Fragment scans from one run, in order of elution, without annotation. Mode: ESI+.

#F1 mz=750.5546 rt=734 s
219.0879 (2.5);
226.9502 (6.1);
447.8957 (2.5);
497.2993 (2.9);
498.3026 (3.0);
683.4161 (3.3);
693.3456 (7.0);
694.3610 (4.3);
695.3447 (2.6);
696.3483 (2.4);
709.3801 (100.0);
710.3818 (50.6);
711.3785 (60.0);
712.3804 (11.5);
713.3795 (11.5);
746.8448 (3.8);
747.8447 (10.1);
748.8592 (2.8)

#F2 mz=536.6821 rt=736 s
107.9638 (14.7);
129.9857 (26.5);
226.9527 (20.5);
265.9621 (100.0);
271.1208 (14.7);
284.2934 (69.8);
310.9097 (16.7);
362.9169 (21.1);
365.1660 (14.4);
401.9302 (17.0);
453.1740 (15.3);
453.9198 (16.1);
476.9655 (15.6);
498.3185 (15.6);
499.8965 (16.1);
507.2997 (14.4);
534.3029 (21.9);
534.5655 (19.6)

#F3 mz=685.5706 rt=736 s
158.9654 (5.5);
184.1038 (6.0);
189.0802 (5.3);
215.0981 (6.2);
226.9552 (11.5);
227.9466 (6.2);
239.0902 (6.0);
259.1271 (5.5);
271.1503 (7.0);
342.0076 (5.6);
357.0741 (6.4);
429.0857 (8.5);
430.9172 (8.8);
431.1142 (5.9);
493.2368 (5.8);
642.9879 (5.7);
683.3552 (8.3);
683.4321 (100.0)

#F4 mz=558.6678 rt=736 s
121.0049 (91.6);
148.9842 (72.2);
149.0206 (77.8);
226.9525 (100.0);
254.1362 (65.3);
265.1649 (63.9);
283.1708 (61.1);
377.1331 (69.5);
393.2250 (62.5);
420.8864 (62.5);
421.9505 (61.1);
425.1281 (62.5);
457.3090 (69.5);
458.9316 (68.1);
506.2202 (61.1);
529.3093 (65.3);
539.3450 (61.1);
555.3282 (61.1)

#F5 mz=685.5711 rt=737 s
140.9615 (5.1);
158.9611 (6.3);
265.1776 (4.8);
265.9619 (5.9);
282.0534 (4.5);
334.9294 (4.3);
341.0151 (6.9);
355.0824 (7.8);
359.0266 (7.0);
429.0865 (9.3);
430.0862 (5.9);
430.9206 (12.4);
441.2031 (4.4);
496.2615 (5.4);
631.9153 (5.2);
666.2003 (5.0);
683.4331 (100.0);
683.6096 (4.9)

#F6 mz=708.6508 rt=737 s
158.9660 (7.7);
226.9515 (13.3);
301.2065 (7.0);
439.2040 (28.7);
440.2062 (14.9);
495.2670 (100.0);
496.2680 (42.8);
551.3268 (51.4);
552.3296 (19.6);
553.3368 (9.6);
607.3909 (15.2);
608.4005 (6.8);
663.4531 (66.3);
664.4565 (28.3);
665.4555 (13.6);
705.4198 (8.2);
705.8217 (6.9);
706.1409 (12.5)

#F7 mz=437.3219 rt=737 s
184.8830 (70.7);
216.9286 (44.6);
232.9331 (47.8);
243.9378 (46.7);
299.0883 (66.3);
300.9632 (41.3);
320.8641 (44.6);
353.1185 (52.2);
361.9258 (41.3);
371.1482 (56.5);
372.1591 (44.6);
374.2617 (45.7);
393.1852 (39.1);
406.7262 (45.7);
434.2782 (40.2);
435.2228 (100.0);
435.3029 (31.5)

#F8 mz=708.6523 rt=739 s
383.1376 (7.1);
439.2021 (25.9);
440.2063 (9.1);
495.2653 (100.0);
496.2707 (40.4);
497.2722 (8.4);
551.3266 (62.6);
552.3331 (24.8);
553.3318 (5.4);
607.3884 (25.0);
608.3936 (9.6);
663.4540 (97.6);
664.4550 (38.6);
665.4566 (9.6);
705.4252 (6.4);
705.9401 (3.8);
706.4377 (3.4);
707.1238 (3.7)

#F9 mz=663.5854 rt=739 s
226.9535 (27.3);
283.2675 (29.5);
294.9491 (18.3);
328.0822 (27.3);
362.9286 (23.9);
383.1357 (71.1);
384.1515 (22.7);
439.2016 (87.6);
440.2051 (31.4);
441.2084 (25.1);
457.8446 (20.8);
495.2650 (100.0);
496.2712 (70.5);
497.2729 (29.2);
551.3265 (39.7);
607.3911 (59.9);
608.3990 (23.9);
609.3953 (31.0)

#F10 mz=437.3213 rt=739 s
128.9537 (68.4);
134.9971 (71.9);
158.9623 (71.9);
184.8833 (45.6);
207.9560 (66.7);
252.8749 (61.4);
257.1294 (64.9);
263.0400 (100.0);
299.1396 (73.7);
321.9982 (66.7);
372.9709 (70.1);
388.3235 (82.5);
434.2067 (57.9);
435.1842 (75.4);
435.2152 (78.9);
435.2834 (57.9)

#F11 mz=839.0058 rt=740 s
158.9633 (19.2);
173.0780 (100.0);
174.0843 (14.8);
175.1230 (10.3);
177.1405 (11.2);
179.1403 (7.4);
226.9521 (80.6);
265.9625 (11.1);
294.9418 (8.5);
362.9259 (24.7);
430.9134 (15.6);
537.9089 (7.8);
566.8893 (30.9);
567.8959 (8.1);
634.8810 (11.8);
702.8666 (28.9);
711.3835 (7.1);
770.8494 (7.1)

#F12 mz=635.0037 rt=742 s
158.9639 (48.0);
159.0048 (9.8);
214.1241 (9.2);
226.9510 (100.0);
272.9218 (9.6);
294.9422 (12.9);
295.9475 (11.2);
362.9235 (92.5);
363.9233 (8.4);
364.9271 (10.5);
379.1791 (8.7);
388.9469 (9.1);
430.6671 (8.6);
430.9135 (69.5);
498.8958 (12.6);
566.8790 (11.2);
569.3159 (26.7);
633.3462 (12.2)

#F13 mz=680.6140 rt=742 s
226.9479 (4.8);
383.1396 (4.4);
439.2026 (14.2);
440.2048 (9.8);
495.2654 (77.2);
496.2692 (25.7);
497.2753 (8.9);
551.3272 (34.1);
552.3339 (11.7);
553.3328 (8.0);
607.3920 (17.3);
608.3912 (4.5);
609.3977 (5.0);
613.3346 (6.7);
663.4532 (100.0);
664.4554 (38.5);
665.4578 (13.6);
678.4911 (3.9)

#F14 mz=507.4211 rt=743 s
127.0334 (60.9);
155.0714 (65.2);
165.0143 (47.8);
186.8782 (53.3);
200.0948 (47.8);
268.3000 (46.7);
309.3215 (47.8);
311.9446 (54.4);
315.0625 (50.0);
400.2864 (59.8);
433.2266 (55.5);
437.2381 (94.5);
438.2345 (100.0);
441.3007 (66.3);
460.2057 (51.1);
465.5224 (46.7);
471.0985 (51.1);
504.5235 (83.7)

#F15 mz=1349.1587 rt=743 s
226.9523 (8.9);
430.9225 (12.5);
447.8977 (5.5);
566.8827 (5.5);
634.8763 (6.5);
661.4671 (5.0);
685.4354 (100.0);
685.5969 (5.3);
686.4405 (55.2);
687.4421 (11.9);
688.4419 (8.8);
689.5778 (5.5);
702.8653 (5.5);
726.4556 (6.4);
809.8616 (5.3);
981.4238 (5.2);
1142.7588 (5.0);
1344.2838 (6.4)

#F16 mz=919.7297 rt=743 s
117.1399 (6.3);
158.9640 (6.6);
187.8832 (5.5);
226.9518 (14.2);
257.0988 (100.0);
258.1041 (30.6);
259.0896 (11.7);
259.2391 (5.0);
260.0760 (4.9);
261.1323 (11.6);
262.1348 (6.6);
265.9606 (4.9);
362.9251 (6.9);
568.9003 (5.1);
685.4412 (11.6);
687.4445 (5.4);
702.8974 (5.4);
917.5610 (5.6)

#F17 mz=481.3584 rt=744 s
93.9263 (45.0);
166.0873 (44.1);
215.0863 (30.8);
226.9523 (55.0);
343.9177 (33.3);
367.9122 (51.7);
393.1931 (32.5);
393.2325 (39.2);
395.1248 (31.6);
397.3824 (33.3);
441.2938 (49.1);
442.3111 (100.0);
446.2956 (54.2);
477.3171 (34.2);
478.5394 (33.3);
479.2448 (35.0);
479.3330 (32.5);
479.5628 (33.3)

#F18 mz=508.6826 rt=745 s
171.0629 (26.5);
226.9554 (27.2);
229.0773 (29.6);
244.7994 (29.0);
256.3018 (33.3);
264.9476 (29.0);
319.7885 (25.9);
409.5037 (25.9);
437.2416 (27.8);
439.7874 (25.9);
440.1964 (26.5);
441.3013 (100.0);
442.3174 (26.5);
460.2151 (25.9);
493.5413 (27.2);
505.2890 (31.5);
506.2556 (30.2);
506.5287 (50.0)

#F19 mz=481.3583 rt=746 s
132.9979 (54.6);
135.0041 (66.7);
228.2318 (56.0);
254.1423 (65.3);
285.2974 (57.3);
301.1564 (49.3);
308.2347 (58.6);
326.8870 (53.3);
333.9505 (50.7);
380.2653 (61.3);
411.7253 (62.7);
441.2943 (100.0);
442.2996 (65.3);
443.2366 (54.6);
478.4928 (64.0);
478.7745 (69.3);
479.2465 (53.3);
479.2832 (76.0)

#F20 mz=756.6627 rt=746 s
94.0648 (6.3);
135.0804 (3.5);
226.9517 (8.8);
430.9088 (3.4);
495.2638 (4.0);
585.3588 (3.5);
655.3265 (3.5);
685.4377 (23.5);
686.4458 (4.1);
695.3501 (5.6);
696.3489 (9.8);
711.3807 (64.2);
712.2457 (3.4);
712.3842 (100.0);
713.3853 (40.6);
714.3850 (8.5);
753.4037 (8.4);
754.4042 (3.7)

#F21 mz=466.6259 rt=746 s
158.9579 (24.1);
172.1147 (28.7);
184.8982 (26.7);
214.2583 (20.5);
226.9491 (70.8);
254.1740 (23.1);
265.9649 (63.1);
329.2439 (27.2);
340.2963 (23.1);
423.1280 (20.5);
427.2884 (21.5);
429.2938 (22.1);
463.2929 (76.4);
463.7813 (100.0);
464.2137 (25.1);
464.2661 (36.4);
464.2992 (33.3);
464.7796 (48.7)

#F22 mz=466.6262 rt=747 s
122.0972 (24.9);
129.9839 (33.5);
199.1338 (26.8);
212.2331 (22.0);
226.9515 (73.7);
242.2903 (22.0);
264.9811 (20.1);
265.9606 (100.0);
301.2083 (24.4);
381.1505 (23.0);
394.2156 (20.6);
399.2144 (23.0);
433.2482 (26.3);
463.2800 (47.4);
463.7798 (88.1);
464.2277 (25.4);
464.2854 (67.0);
464.7770 (25.9)

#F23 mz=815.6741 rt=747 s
149.1055 (8.0);
150.1273 (100.0);
151.1309 (21.0);
152.1261 (9.7);
158.9638 (14.0);
211.1302 (8.2);
226.9495 (36.8);
228.9478 (11.8);
270.9799 (8.3);
294.9390 (8.2);
403.2425 (8.3);
456.8322 (8.2);
517.3559 (8.2);
726.4463 (9.0);
743.4431 (8.2);
744.9086 (9.5);
745.4235 (8.5);
812.6749 (9.0)

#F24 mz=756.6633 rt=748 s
94.0661 (6.2);
226.9512 (11.0);
265.9646 (5.8);
331.1421 (4.7);
362.9257 (5.7);
430.9138 (5.9);
642.4778 (3.8);
656.3171 (3.8);
685.4354 (6.0);
687.4330 (4.3);
695.3582 (10.1);
696.3508 (7.2);
709.3811 (3.8);
711.3806 (51.3);
712.3813 (100.0);
713.3828 (39.0);
714.3877 (17.7);
753.4022 (8.0)

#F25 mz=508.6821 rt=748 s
132.9863 (63.6);
134.0900 (62.1);
165.0144 (100.0);
184.8898 (83.3);
243.3070 (71.2);
252.9095 (74.2);
254.2847 (59.1);
256.2653 (81.8);
256.2932 (60.6);
257.3015 (81.8);
259.1240 (65.1);
318.7855 (60.6);
371.1837 (75.7);
375.9585 (83.3);
438.2734 (69.7);
442.3011 (95.4);
466.5026 (63.6);
481.8307 (62.1)

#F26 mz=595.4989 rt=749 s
158.9625 (49.3);
183.0412 (39.6);
226.9487 (79.8);
254.2815 (35.4);
256.2525 (34.7);
272.3009 (34.7);
291.2936 (35.4);
388.8580 (36.1);
450.5000 (36.1);
456.8379 (53.5);
483.7762 (40.3);
491.1433 (36.1);
492.5528 (38.9);
525.2853 (100.0);
527.3026 (50.0);
576.6436 (36.8);
593.3452 (43.8);
593.4783 (54.9)

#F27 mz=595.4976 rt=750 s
158.9707 (31.3);
184.1087 (35.4);
184.8897 (35.4);
218.9197 (35.4);
226.9573 (100.0);
227.9550 (29.9);
252.8812 (34.7);
282.3119 (31.9);
349.8501 (31.3);
362.9231 (58.3);
430.9014 (30.6);
466.5362 (41.0);
525.2877 (62.5);
526.2963 (31.3);
527.3138 (31.9);
550.5849 (43.0);
558.3336 (34.7);
593.3600 (52.1)

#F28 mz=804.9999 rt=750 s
142.9454 (10.0);
158.9602 (24.8);
197.9839 (10.6);
226.9492 (100.0);
261.1424 (10.4);
265.9635 (15.9);
292.9871 (9.4);
362.9297 (25.0);
363.9359 (9.2);
430.9147 (22.6);
432.9120 (13.8);
566.8856 (11.7);
634.8781 (11.3);
654.7499 (10.7);
770.8721 (10.9);
801.4916 (12.5);
802.5844 (11.5);
803.4561 (19.0)

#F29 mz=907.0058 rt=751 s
158.9928 (17.6);
226.9954 (100.0);
283.3184 (12.9);
363.0001 (29.3);
430.9956 (40.8);
494.6613 (36.3);
495.6660 (9.9);
498.9975 (19.8);
567.0007 (27.0);
635.0029 (32.1);
636.0095 (11.5);
703.0040 (36.9);
704.0005 (18.0);
771.0065 (47.8);
839.0033 (11.4);
841.6693 (9.9);
903.7401 (15.0);
904.7458 (24.0)

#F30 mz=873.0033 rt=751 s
226.9961 (100.0);
266.0117 (10.2);
294.9939 (16.0);
311.0446 (11.1);
325.1550 (11.9);
362.9972 (37.9);
431.0003 (39.7);
469.4362 (11.1);
494.6588 (14.8);
498.9941 (19.1);
500.0083 (9.6);
566.9971 (27.5);
703.0048 (13.5);
802.0018 (9.8);
830.4368 (24.2);
831.4514 (10.7);
832.4393 (14.1);
834.4914 (10.0)

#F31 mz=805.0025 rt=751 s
158.9985 (8.5);
226.9965 (100.0);
243.9875 (8.4);
328.0968 (7.8);
363.0006 (29.4);
431.0013 (39.6);
499.0018 (20.4);
499.0408 (8.2);
508.6830 (8.2);
529.0244 (8.7);
535.2766 (8.0);
567.0017 (10.0);
635.0089 (24.0);
674.0012 (10.2);
702.9956 (8.0);
742.0335 (8.2);
758.6038 (8.5);
801.6862 (12.5)

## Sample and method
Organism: Cyanobacteria
Instrument: maXis
Preparation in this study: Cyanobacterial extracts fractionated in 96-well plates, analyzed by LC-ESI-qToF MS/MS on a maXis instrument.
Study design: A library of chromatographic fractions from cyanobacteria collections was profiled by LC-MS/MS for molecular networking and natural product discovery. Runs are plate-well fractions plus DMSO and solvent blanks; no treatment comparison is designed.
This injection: method: LC-ESI-qToF MS/MS, maXis
Project: Cyanobacteria
Accession: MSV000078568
